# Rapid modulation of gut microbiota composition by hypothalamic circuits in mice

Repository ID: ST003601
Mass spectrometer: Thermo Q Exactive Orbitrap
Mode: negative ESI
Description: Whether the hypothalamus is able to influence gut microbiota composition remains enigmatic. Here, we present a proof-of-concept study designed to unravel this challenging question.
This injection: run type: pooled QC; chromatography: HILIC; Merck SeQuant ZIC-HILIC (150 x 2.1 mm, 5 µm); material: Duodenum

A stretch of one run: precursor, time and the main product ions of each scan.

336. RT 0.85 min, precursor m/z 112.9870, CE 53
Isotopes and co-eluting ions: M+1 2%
68.996: 100%
91.989: 3%
112.987: 5%

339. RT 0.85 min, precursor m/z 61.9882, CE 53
61.988: 100%

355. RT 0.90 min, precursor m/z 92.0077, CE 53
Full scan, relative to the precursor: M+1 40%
53.144: 93%
53.469: 82%
67.263: 85%
76.420: 100%

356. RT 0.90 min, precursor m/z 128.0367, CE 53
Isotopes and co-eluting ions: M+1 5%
50.168: 13%
62.469: 14%
62.744: 12%
74.361: 15%
78.363: 16%
78.553: 15%
84.436: 15%
91.993: 42%
128.037: 100%

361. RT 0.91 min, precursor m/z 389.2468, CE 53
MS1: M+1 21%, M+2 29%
50.966: 7%
63.963: 37%
79.958: 100%
91.990: 40%
96.896: 7%
132.008: 7%
181.149: 9%
298.859: 9%

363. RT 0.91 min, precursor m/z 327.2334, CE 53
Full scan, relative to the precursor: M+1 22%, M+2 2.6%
81.917: 29%
91.993: 100%
130.991: 23%
163.924: 24%

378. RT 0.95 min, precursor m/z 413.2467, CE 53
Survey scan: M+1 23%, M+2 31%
91.989: 100%
91.994: 57%
120.916: 49%
168.184: 50%
371.798: 48%

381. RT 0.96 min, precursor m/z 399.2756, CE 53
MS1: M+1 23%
78.995: 44%
79.958: 91%
91.993: 100%
171.011: 53%
260.953: 53%

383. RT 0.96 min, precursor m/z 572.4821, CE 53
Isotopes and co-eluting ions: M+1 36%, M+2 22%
63.902: 13%
79.958: 34%
91.989: 31%
91.994: 17%
155.124: 13%
176.984: 14%
450.711: 14%
572.481: 100%

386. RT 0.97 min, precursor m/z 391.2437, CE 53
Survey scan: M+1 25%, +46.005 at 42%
54.009: 9%
63.963: 11%
79.958: 65%
80.966: 21%
91.991: 44%
95.953: 16%
96.961: 100%
256.236: 14%
336.946: 13%

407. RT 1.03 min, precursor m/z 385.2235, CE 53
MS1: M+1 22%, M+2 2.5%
57.034: 27%
63.975: 29%
75.009: 78%
85.030: 40%
91.989: 88%
91.995: 61%
109.005: 35%
126.004: 29%
240.303: 33%
357.170: 34%
385.225: 100%

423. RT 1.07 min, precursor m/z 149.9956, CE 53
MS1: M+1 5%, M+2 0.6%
52.283: 8%
55.182: 7%
57.572: 7%
102.379: 8%
103.405: 9%
106.006: 52%
122.001: 11%
149.996: 100%

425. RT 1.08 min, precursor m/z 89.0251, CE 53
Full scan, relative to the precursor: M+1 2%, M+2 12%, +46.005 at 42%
50.898: 6%
53.782: 7%
55.663: 6%
83.785: 8%
89.025: 100%

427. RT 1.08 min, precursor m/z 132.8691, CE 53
61.907: 11%
63.940: 12%
115.005: 13%
121.090: 11%
132.870: 100%

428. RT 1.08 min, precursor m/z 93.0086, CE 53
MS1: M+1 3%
55.485: 100%
58.481: 91%
69.693: 76%

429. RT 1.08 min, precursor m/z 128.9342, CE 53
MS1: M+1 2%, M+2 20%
53.178: 11%
61.490: 12%
78.793: 13%
84.944: 100%
91.992: 70%
120.001: 14%

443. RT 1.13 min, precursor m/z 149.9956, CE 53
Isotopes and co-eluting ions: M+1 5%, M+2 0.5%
68.160: 43%
68.403: 47%
73.883: 46%
91.989: 53%
91.993: 100%

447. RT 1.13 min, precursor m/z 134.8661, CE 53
67.920: 18%
70.086: 19%
92.027: 77%
99.927: 85%
134.867: 100%

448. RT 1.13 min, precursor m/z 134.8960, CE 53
61.089: 17%
92.026: 44%
99.927: 60%
134.896: 100%

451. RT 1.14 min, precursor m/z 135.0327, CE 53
92.026: 84%
99.926: 100%

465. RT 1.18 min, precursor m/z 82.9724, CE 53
51.605: 100%
52.053: 88%

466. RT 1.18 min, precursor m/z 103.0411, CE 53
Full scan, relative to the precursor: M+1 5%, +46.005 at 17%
55.007: 21%
59.014: 100%
61.988: 55%
91.993: 71%
103.041: 35%

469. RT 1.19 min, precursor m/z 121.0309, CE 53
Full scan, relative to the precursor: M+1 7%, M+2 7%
65.999: 18%
68.095: 8%
93.036: 9%
95.015: 14%
113.114: 7%
121.031: 100%

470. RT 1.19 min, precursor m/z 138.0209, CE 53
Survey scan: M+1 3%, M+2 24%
61.065: 30%
83.050: 36%
91.994: 90%
138.021: 100%

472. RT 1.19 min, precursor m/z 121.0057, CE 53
65.999: 22%
75.089: 19%
81.017: 21%
91.991: 100%
95.014: 23%
108.023: 25%
116.982: 23%

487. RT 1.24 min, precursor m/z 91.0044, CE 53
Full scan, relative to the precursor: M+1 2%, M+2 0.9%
52.587: 83%
56.377: 85%
63.570: 94%
86.966: 100%

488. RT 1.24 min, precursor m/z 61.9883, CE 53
61.988: 100%

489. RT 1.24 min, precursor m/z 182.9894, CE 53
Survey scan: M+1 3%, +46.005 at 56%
68.996: 100%
112.987: 23%

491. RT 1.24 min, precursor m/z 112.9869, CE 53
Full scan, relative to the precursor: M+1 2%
68.996: 100%
91.988: 2%
112.987: 3%

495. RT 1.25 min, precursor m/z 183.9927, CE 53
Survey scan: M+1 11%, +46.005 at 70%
68.996: 100%
69.999: 49%
82.059: 4%
91.993: 5%
112.987: 11%
113.990: 23%

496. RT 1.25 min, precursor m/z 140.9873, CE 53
59.871: 100%

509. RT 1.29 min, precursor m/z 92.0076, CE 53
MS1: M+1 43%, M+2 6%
50.887: 80%
68.991: 100%
69.899: 98%
79.468: 94%
81.388: 87%

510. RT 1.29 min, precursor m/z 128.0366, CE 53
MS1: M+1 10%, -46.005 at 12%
52.974: 19%
58.021: 21%
90.010: 22%
91.991: 100%
128.037: 66%

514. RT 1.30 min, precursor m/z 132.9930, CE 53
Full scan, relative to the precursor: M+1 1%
57.065: 3%
68.996: 100%
91.993: 10%
100.122: 3%
109.927: 3%
112.987: 18%

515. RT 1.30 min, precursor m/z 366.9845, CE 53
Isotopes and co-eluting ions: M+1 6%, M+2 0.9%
65.062: 3%
68.996: 100%
112.987: 32%
159.134: 3%
182.989: 6%
188.783: 3%
226.759: 3%

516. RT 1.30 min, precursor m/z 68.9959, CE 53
50.206: 89%
50.934: 83%
51.114: 98%
61.643: 100%

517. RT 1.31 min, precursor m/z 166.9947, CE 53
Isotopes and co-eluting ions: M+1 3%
65.984: 7%
68.996: 100%
71.884: 8%
91.991: 34%
128.092: 9%

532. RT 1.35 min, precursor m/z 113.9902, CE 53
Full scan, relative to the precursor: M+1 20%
64.943: 34%
68.996: 100%
70.000: 70%
98.106: 37%

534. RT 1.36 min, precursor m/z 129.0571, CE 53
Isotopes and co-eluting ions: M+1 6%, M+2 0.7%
53.164: 9%
69.403: 11%
84.944: 31%
85.266: 11%
91.991: 12%
97.315: 12%
117.593: 10%
129.057: 100%

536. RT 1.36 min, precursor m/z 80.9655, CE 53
80.966: 100%
